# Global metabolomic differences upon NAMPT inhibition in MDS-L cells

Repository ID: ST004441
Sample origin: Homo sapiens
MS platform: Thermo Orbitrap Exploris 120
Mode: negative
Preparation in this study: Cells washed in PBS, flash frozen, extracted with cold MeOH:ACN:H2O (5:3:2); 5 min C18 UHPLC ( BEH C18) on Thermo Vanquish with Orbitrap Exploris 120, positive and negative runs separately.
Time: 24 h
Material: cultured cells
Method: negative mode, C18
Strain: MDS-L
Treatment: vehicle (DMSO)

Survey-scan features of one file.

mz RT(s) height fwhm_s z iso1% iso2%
167.038 115 4.7e4 1 - - -
408.151 115 4.0e4 1 - - -
92.928 115 1.8e5 14 - - -
311.150 115 1.1e5 5 - - -
333.135 115 9.7e4 2 - - -
177.041 115 7.6e4 2 - - -
119.035 115 6.6e4 60 - - -
208.105 115 5.6e4 10 - - -
182.989 115 3.0e5 4 - - -
321.174 115 1.8e5 2 - - -
327.145 115 1.7e5 7 - - -
237.062 115 1.5e5 2 - - -
371.207 115 1.5e5 3 - - -
94.925 115 1.3e5 14 - - -
361.187 115 1.2e5 4 - - -
355.140 115 9.4e4 9 - - -
144.045 115 9.1e4 5 - - -
159.939 115 7.6e4 13 - - -
363.121 115 6.8e4 6 - - -
337.018 115 6.2e4 5 - - -
487.219 115 5.7e4 8 - - -
223.046 115 5.5e4 1 - - -
134.035 115 5.0e4 5 - - -
121.944 115 4.9e4 4 - - -
209.118 115 4.8e4 3 - - -
473.203 115 4.7e4 5 - - -
169.051 115 3.9e4 3 - - -
359.065 115 3.3e5 9 - - -
146.966 115 1.8e5 18 - - -
299.186 115 1.6e5 2 - - -
601.323 115 1.5e5 2 - - -
429.213 115 1.3e5 13 - - -
401.218 115 1.2e5 7 - - -
277.144 115 1.2e5 2 - - -
223.028 115 1.1e5 3 - - -
238.102 115 8.8e4 9 - - -
236.105 115 8.6e4 1 - - -
348.094 115 7.2e4 7 - - -
163.040 115 5.2e4 2 - - -
336.094 115 4.6e4 2 - - -
